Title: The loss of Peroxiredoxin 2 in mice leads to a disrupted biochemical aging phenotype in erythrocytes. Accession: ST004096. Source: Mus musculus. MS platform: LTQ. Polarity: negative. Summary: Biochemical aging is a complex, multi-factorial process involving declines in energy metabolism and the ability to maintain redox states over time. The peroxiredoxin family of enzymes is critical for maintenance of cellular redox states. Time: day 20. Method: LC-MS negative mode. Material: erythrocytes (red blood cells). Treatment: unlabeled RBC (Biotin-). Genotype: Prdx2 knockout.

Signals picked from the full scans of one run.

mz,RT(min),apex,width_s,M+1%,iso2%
257.2,4.45,1.1e4,2,25,-
621.8,4.45,2.2e3,5,-,-
431.8,4.46,5.8e3,2,-,-
285.4,4.46,4.2e3,3,-,-
515.6,4.46,3.4e3,3,-,-
537.6,4.46,3.4e3,2,-,-
621.4,4.46,2.6e3,2,51,-
453.4,4.46,1.5e3,2,-,-
718.5,4.46,1.4e3,5,-,-
239.1,4.47,1.1e4,2,17,-
262.2,4.47,4.6e3,2,-,-
332.9,4.47,3.0e3,4,-,-
472.1,4.47,1.8e3,3,-,-
360.8,4.47,1.4e3,6,-,-
329.0,4.47,3.2e3,10,-,-
140.2,4.47,3.1e3,6,-,-
489.7,4.47,1.5e3,13,-,-
395.8,4.48,1.6e3,7,-,-
417.1,4.49,2.5e3,9,-,-
350.7,4.49,1.7e3,11,-,-
612.6,4.49,1.6e3,3,-,-
644.8,4.49,1.3e3,3,-,-
817.2,4.49,1.3e3,3,-,-
528.2,4.50,2.6e3,10,50,-
156.3,4.50,2.4e3,5,-,-
300.4,4.50,2.0e3,8,-,-
448.6,4.50,2.0e3,3,-,-
502.4,4.50,1.9e3,9,-,-
507.1,4.50,1.7e3,3,-,-
388.6,4.50,1.6e3,5,-,-
688.6,4.50,1.5e3,2,-,-
416.3,4.50,1.5e3,5,-,-
476.9,4.50,1.4e3,3,-,-
359.6,4.50,1.3e3,4,-,-
509.2,4.50,1.3e3,5,-,-
144.3,4.50,6.8e3,14,-,-
500.6,4.50,3.0e3,3,-,-
252.1,4.50,2.4e3,10,-,-
418.8,4.50,2.2e3,3,-,-
547.1,4.50,2.1e3,5,-,-
373.7,4.50,2.0e3,15,-,-
392.7,4.50,1.9e3,4,-,-
442.7,4.50,1.6e3,6,-,-
483.9,4.50,1.5e3,5,-,-
394.8,4.50,1.4e3,5,-,-
421.7,4.50,1.4e3,3,-,-
478.3,4.51,2.0e3,3,-,-
642.3,4.51,1.9e3,5,-,-
345.4,4.51,1.9e3,8,-,-
473.7,4.51,1.7e3,5,-,-
522.9,4.51,1.3e3,3,-,-
692.9,4.51,1.3e3,3,-,-
372.7,4.52,4.6e3,13,-,-
417.9,4.52,4.3e3,8,-,-
237.1,4.52,2.8e3,4,-,-
326.3,4.52,2.4e3,5,-,-
303.1,4.52,2.3e3,8,-,-
386.6,4.52,2.0e3,5,-,-
381.3,4.52,1.9e3,4,-,-
576.8,4.52,1.9e3,5,-,-
431.0,4.52,1.9e3,6,-,-
414.3,4.52,1.6e3,5,-,-
580.2,4.52,1.6e3,5,-,-
461.5,4.52,1.6e3,4,-,-
322.8,4.52,1.6e3,4,-,-
419.9,4.52,1.4e3,5,-,-
304.1,4.52,1.3e3,2,-,-
293.1,4.53,6.9e3,2,-,-
272.9,4.53,3.3e3,4,-,-
429.8,4.53,2.2e3,2,-,-
433.9,4.53,1.9e3,5,-,-
456.6,4.53,1.8e3,10,-,-
454.8,4.53,1.6e3,5,-,-
343.1,4.53,3.2e3,3,-,-
268.4,4.53,3.0e3,5,-,-
329.5,4.53,2.9e3,6,-,-
459.1,4.53,2.6e3,3,-,-
426.6,4.53,1.9e3,5,-,-
443.7,4.53,1.9e3,5,-,-
335.6,4.53,1.7e3,17,-,-
363.6,4.53,1.7e3,4,-,-
568.5,4.53,1.6e3,5,-,-
537.1,4.53,1.6e3,3,-,-
499.4,4.53,1.6e3,6,-,-
435.4,4.53,1.5e3,5,-,-
449.5,4.53,1.5e3,4,-,-
374.2,4.53,1.5e3,8,-,-
457.2,4.54,1.1e4,3,-,-
434.6,4.54,2.1e3,3,-,-
302.0,4.54,1.7e3,6,-,-
480.2,4.54,1.5e3,5,-,-
341.2,4.55,2.9e3,5,-,-
546.3,4.55,2.1e3,3,-,-
387.3,4.55,2.1e3,4,-,-
688.3,4.55,2.1e3,5,-,-
497.6,4.55,1.7e3,6,-,-
412.8,4.55,1.7e3,5,-,-
362.4,4.55,1.5e3,13,-,-
461.1,4.55,1.5e3,5,-,-
311.2,4.56,8.6e3,3,-,-
301.1,4.56,3.7e3,7,-,-
384.4,4.56,2.5e3,5,-,-
539.8,4.56,2.1e3,11,-,-
296.4,4.56,2.0e3,7,-,-
514.5,4.56,2.0e3,2,39,-
355.9,4.56,1.7e3,8,-,-
414.7,4.56,1.5e3,7,-,-
357.9,4.56,1.5e3,1,-,-
623.5,4.56,1.4e3,7,-,-
505.2,4.56,1.4e3,2,-,-
557.6,4.56,1.4e3,5,-,-
174.3,4.56,1.0e4,2,-,-
578.1,4.56,4.0e3,6,40,-
370.5,4.56,2.3e3,4,-,-
313.5,4.56,2.1e3,5,-,-
396.5,4.56,2.0e3,14,-,-
498.6,4.56,1.7e3,4,-,-
324.7,4.56,1.6e3,2,-,-
545.2,4.56,1.6e3,6,-,-
591.3,4.56,1.5e3,2,-,-
492.7,4.56,1.4e3,11,-,-
582.6,4.56,1.3e3,1,-,-
488.4,4.57,2.5e3,3,-,-
333.3,4.57,2.1e3,6,-,-
436.8,4.57,1.9e3,6,-,-
394.3,4.57,1.8e3,4,-,-
342.2,4.57,1.8e3,5,-,-
431.7,4.57,1.6e3,5,-,-
527.2,4.57,1.3e3,2,-,-
455.9,4.58,2.3e3,5,-,-
325.9,4.58,2.2e3,2,-,-
366.4,4.58,1.7e3,6,-,-
460.4,4.58,1.7e3,5,-,-
561.2,4.58,1.4e3,1,-,-
543.1,4.58,1.4e3,5,-,-
380.7,4.58,1.3e3,2,-,-
476.5,4.59,3.5e3,4,-,-
329.1,4.59,2.5e3,3,-,-
373.6,4.59,2.4e3,19,-,-
316.0,4.59,2.4e3,4,-,-
586.0,4.59,2.0e3,4,-,-
458.2,4.59,1.8e3,2,-,-
517.7,4.59,1.6e3,9,-,-
495.8,4.59,1.6e3,3,-,-
478.6,4.59,1.4e3,4,-,-
474.8,4.59,2.8e3,2,-,-
407.9,4.59,2.2e3,9,-,-
633.3,4.59,1.9e3,4,-,-
378.8,4.59,1.9e3,8,-,-
413.1,4.59,1.7e3,4,-,-
854.1,4.59,1.6e3,2,-,-
479.7,4.59,1.5e3,4,-,-
620.5,4.59,1.4e3,6,-,-
332.1,4.59,1.4e3,4,-,-
563.6,4.59,1.4e3,3,-,-
466.5,4.60,1.9e3,2,-,-
632.1,4.60,1.9e3,4,-,-
368.8,4.60,1.5e3,2,-,-
410.8,4.60,1.4e3,8,-,-
336.2,4.60,1.3e3,4,-,-
286.5,4.61,3.8e3,9,-,-
353.1,4.61,2.0e3,8,-,-
308.6,4.61,1.9e3,9,-,-
367.6,4.61,1.6e3,3,-,-
503.0,4.61,1.4e3,3,-,-
262.1,4.62,3.5e3,2,-,-
331.4,4.62,2.7e3,9,-,-
518.4,4.62,2.0e3,6,-,-
388.0,4.62,2.0e3,8,-,-
490.4,4.62,2.0e3,3,-,-
439.8,4.62,1.8e3,4,-,-
529.4,4.62,1.6e3,3,-,-
447.3,4.62,1.5e3,4,-,-
542.2,4.62,1.5e3,7,-,-
573.6,4.62,1.5e3,5,-,-
472.2,4.62,1.4e3,4,-,-
535.5,4.62,1.4e3,4,-,-
397.5,4.62,1.3e3,3,-,-
369.9,4.62,1.3e3,2,-,-
440.2,4.62,5.3e3,7,-,-
250.3,4.62,5.2e3,4,-,-
272.4,4.62,3.0e3,3,-,-
325.5,4.62,2.1e3,7,-,-
350.6,4.62,2.0e3,6,-,-
416.1,4.62,1.7e3,4,-,-
482.4,4.62,1.7e3,11,-,-
344.4,4.62,1.6e3,3,-,-
409.3,4.62,1.5e3,2,-,-
445.0,4.62,1.5e3,6,-,-
420.3,4.62,1.4e3,7,-,-
805.8,4.62,1.4e3,4,-,-
512.3,4.62,1.4e3,4,-,-
576.1,4.62,1.3e3,4,-,-
428.0,4.62,1.3e3,3,-,-
290.2,4.62,1.3e3,5,-,-
327.1,4.63,3.8e3,7,-,-
328.5,4.63,3.8e3,11,-,-
393.1,4.63,2.4e3,4,-,-
370.8,4.63,2.4e3,4,-,-
385.0,4.63,2.1e3,5,-,-
541.2,4.63,2.0e3,4,-,-
405.3,4.63,1.9e3,2,-,-
470.7,4.63,1.7e3,2,-,-
434.2,4.63,1.5e3,11,-,-
584.1,4.63,1.4e3,3,-,-
501.9,4.64,2.7e3,5,-,-
612.9,4.64,2.2e3,2,-,-
450.6,4.64,2.0e3,3,-,-
490.8,4.64,1.8e3,2,-,-
359.6,4.64,1.6e3,4,-,-
474.2,4.64,1.5e3,3,-,-
265.2,4.65,3.4e3,8,-,-
534.4,4.65,1.7e3,4,-,-
795.2,4.65,1.7e3,4,-,-
566.5,4.65,1.6e3,6,-,-
672.6,4.65,1.4e3,4,-,-
616.9,4.65,1.4e3,3,-,-
673.5,4.65,1.3e3,4,-,-
358.6,4.65,1.3e3,6,-,-
768.5,4.65,1.3e3,3,-,-
376.9,4.65,5.8e3,2,-,-
296.3,4.65,2.9e3,3,-,-
338.6,4.65,2.8e3,1,-,-
586.5,4.65,2.7e3,6,-,-
315.1,4.65,2.6e3,2,-,-
398.5,4.65,2.1e3,12,-,-
479.9,4.65,2.1e3,7,-,-
443.0,4.65,2.0e3,9,-,-
590.4,4.65,1.7e3,5,-,-
626.8,4.65,1.7e3,9,-,-
563.9,4.65,1.6e3,5,-,-
559.9,4.65,1.6e3,3,-,-
509.6,4.65,1.5e3,8,-,-
465.4,4.65,1.5e3,4,-,-
481.5,4.65,1.5e3,7,-,-
352.6,4.65,1.4e3,6,-,-
618.2,4.65,1.3e3,4,-,-
566.1,4.65,1.3e3,4,-,-
386.8,4.66,3.2e3,4,-,-
216.3,4.66,2.3e3,9,-,-
324.9,4.66,2.2e3,11,-,-
300.4,4.66,2.1e3,4,-,-
628.3,4.66,2.0e3,5,-,-
444.1,4.66,2.0e3,3,-,-
650.2,4.66,1.6e3,2,-,-
642.4,4.66,1.4e3,4,-,-
351.3,4.66,1.4e3,9,-,-
571.9,4.66,1.4e3,5,-,-
266.4,4.67,8.5e3,3,-,-
399.0,4.67,2.6e3,6,-,-
348.7,4.67,2.1e3,6,-,-
463.4,4.67,1.8e3,2,-,-
669.7,4.67,1.7e3,3,-,-
520.7,4.67,1.7e3,5,-,-
468.5,4.67,1.6e3,6,-,-
382.4,4.67,1.6e3,4,-,-
575.4,4.67,1.6e3,2,-,-
546.4,4.68,2.6e3,6,-,-
582.4,4.68,1.8e3,2,-,-
438.8,4.68,1.7e3,8,-,-
708.0,4.68,1.6e3,2,-,-
399.9,4.68,1.6e3,7,-,-
304.4,4.68,1.5e3,5,-,-
681.0,4.68,1.5e3,9,-,-
288.9,4.68,1.6e4,2,21,-
330.0,4.68,3.4e3,3,-,-
483.9,4.68,2.7e3,4,-,-
560.6,4.68,2.3e3,4,-,-
611.1,4.68,2.0e3,9,-,-
396.9,4.68,1.9e3,4,-,-
415.0,4.68,1.8e3,6,-,-
752.2,4.68,1.7e3,2,-,-
816.6,4.68,1.7e3,5,-,-
508.2,4.68,1.7e3,4,-,-
588.6,4.68,1.7e3,4,-,-
579.3,4.68,1.6e3,5,-,-
732.6,4.68,1.5e3,9,-,-
694.4,4.68,1.4e3,5,63,-
440.0,4.69,3.3e3,4,-,-
217.1,4.69,3.2e3,19,-,-
480.7,4.69,2.9e3,3,-,-
416.6,4.69,2.7e3,10,-,-
355.4,4.69,2.5e3,3,-,-
363.3,4.69,2.1e3,5,-,-
500.5,4.69,2.1e3,4,-,-
332.2,4.69,2.1e3,7,-,-
549.5,4.69,1.7e3,3,-,-
609.0,4.69,1.6e3,3,-,-
472.8,4.69,1.6e3,6,-,-
562.9,4.69,1.5e3,3,-,-
659.7,4.69,1.5e3,5,-,-
715.9,4.69,1.4e3,5,-,-
469.5,4.69,1.3e3,3,-,-
313.2,4.70,4.5e3,2,-,-
303.3,4.70,2.9e3,7,-,-
406.7,4.70,2.4e3,4,-,-
370.8,4.70,2.3e3,3,-,-
434.5,4.70,2.3e3,7,-,-
510.3,4.70,2.1e3,3,-,-
606.9,4.70,1.3e3,6,-,-
308.3,4.70,1.3e3,9,-,-
519.9,4.70,1.3e3,7,-,-
270.3,4.71,3.5e3,18,-,-
329.5,4.71,3.4e3,1,-,-
484.6,4.71,2.7e3,6,-,-
310.4,4.71,2.3e3,8,-,-
542.0,4.71,1.8e3,6,-,-
335.4,4.71,1.6e3,10,-,-
507.0,4.71,1.6e3,3,-,-
292.1,4.71,1.4e3,2,-,-
330.6,4.71,6.7e3,3,-,-
316.5,4.71,4.2e3,21,-,-
194.2,4.71,2.9e3,22,-,-
503.5,4.71,2.1e3,7,-,-
504.4,4.71,2.1e3,4,-,-
554.2,4.71,1.6e3,5,-,-
670.8,4.71,1.6e3,6,-,-
594.1,4.71,1.6e3,8,-,-
449.2,4.71,1.5e3,9,-,-
572.7,4.71,1.5e3,8,-,-
336.5,4.71,1.4e3,4,-,-
122.4,4.72,1.1e4,5,-,-
542.6,4.72,4.4e3,5,-,-
648.3,4.72,2.8e3,2,-,-
338.5,4.72,2.2e3,9,-,-
395.8,4.72,1.7e3,8,-,-
413.8,4.72,1.5e3,3,-,-
446.9,4.72,1.3e3,4,-,-
436.6,4.73,5.2e3,2,-,-
648.8,4.73,3.3e3,2,-,-
350.7,4.73,3.1e3,5,-,-
412.7,4.73,2.7e3,5,-,-
419.3,4.73,2.2e3,6,-,-
432.7,4.73,2.2e3,4,-,-
466.5,4.73,1.9e3,6,-,-
348.1,4.73,1.7e3,18,-,-
763.4,4.73,1.4e3,3,-,-
411.4,4.73,1.3e3,6,-,-
480.3,4.74,2.1e3,1,-,-
564.7,4.74,2.1e3,2,-,-
475.0,4.74,2.0e3,5,-,-
613.9,4.74,1.8e3,4,-,-
438.1,4.74,1.8e3,4,-,-
458.7,4.74,1.4e3,9,-,-
535.5,4.74,1.4e3,3,-,-
417.4,4.74,3.0e3,3,-,-
612.3,4.74,2.3e3,1,-,-
502.5,4.74,2.3e3,7,-,-
385.6,4.74,2.2e3,6,-,-
563.4,4.74,1.8e3,2,-,-
615.6,4.74,1.8e3,4,52,-
454.4,4.74,1.6e3,6,-,-
568.1,4.74,1.4e3,6,-,-
651.3,4.74,1.3e3,4,-,-
592.1,4.75,4.3e3,5,36,-
462.3,4.75,2.4e3,6,-,-
371.4,4.75,2.3e3,9,-,-
637.6,4.75,2.2e3,5,-,-
544.3,4.75,1.9e3,10,-,-
584.0,4.75,1.8e3,4,-,-
287.2,4.75,1.7e3,9,-,-
506.7,4.75,1.7e3,4,-,-
300.7,4.76,3.6e3,4,-,-
384.5,4.76,1.9e3,5,-,-
500.6,4.76,1.5e3,6,-,-
309.5,4.76,1.4e3,3,-,-
470.9,4.76,1.4e3,7,-,-
698.3,4.76,1.4e3,5,70,-
437.0,4.77,2.5e3,7,-,-
350.1,4.77,1.9e3,5,-,-
396.8,4.77,1.9e3,10,-,-
476.2,4.77,1.9e3,6,-,-
402.0,4.77,1.8e3,5,-,-
453.9,4.77,1.8e3,10,-,-
395.5,4.77,1.7e3,4,-,-
388.9,4.77,1.7e3,5,-,-
368.7,4.77,1.6e3,4,-,-
566.3,4.77,1.6e3,2,-,-
291.2,4.77,1.6e3,4,-,-
432.1,4.77,1.5e3,3,-,-
329.2,4.77,3.8e3,3,-,-
430.4,4.77,1.8e3,3,-,-
575.8,4.77,1.8e3,2,-,-
455.7,4.77,1.7e3,7,-,-
600.4,4.77,1.6e3,3,-,-
517.5,4.77,1.5e3,4,-,-
378.3,4.77,1.4e3,10,-,-
416.9,4.78,3.6e3,4,-,-
463.4,4.78,1.8e3,4,-,-
433.3,4.78,1.7e3,6,-,-
650.5,4.78,1.5e3,5,-,-
514.7,4.78,1.4e3,8,-,-
419.7,4.79,1.9e3,3,-,-
384.8,4.79,1.9e3,4,-,-
408.3,4.79,1.8e3,2,-,-
446.4,4.79,1.8e3,3,-,-
521.9,4.79,1.7e3,10,-,-
716.1,4.79,1.3e3,2,-,-
400.9,4.80,5.0e3,10,-,-
414.6,4.80,2.3e3,3,-,-
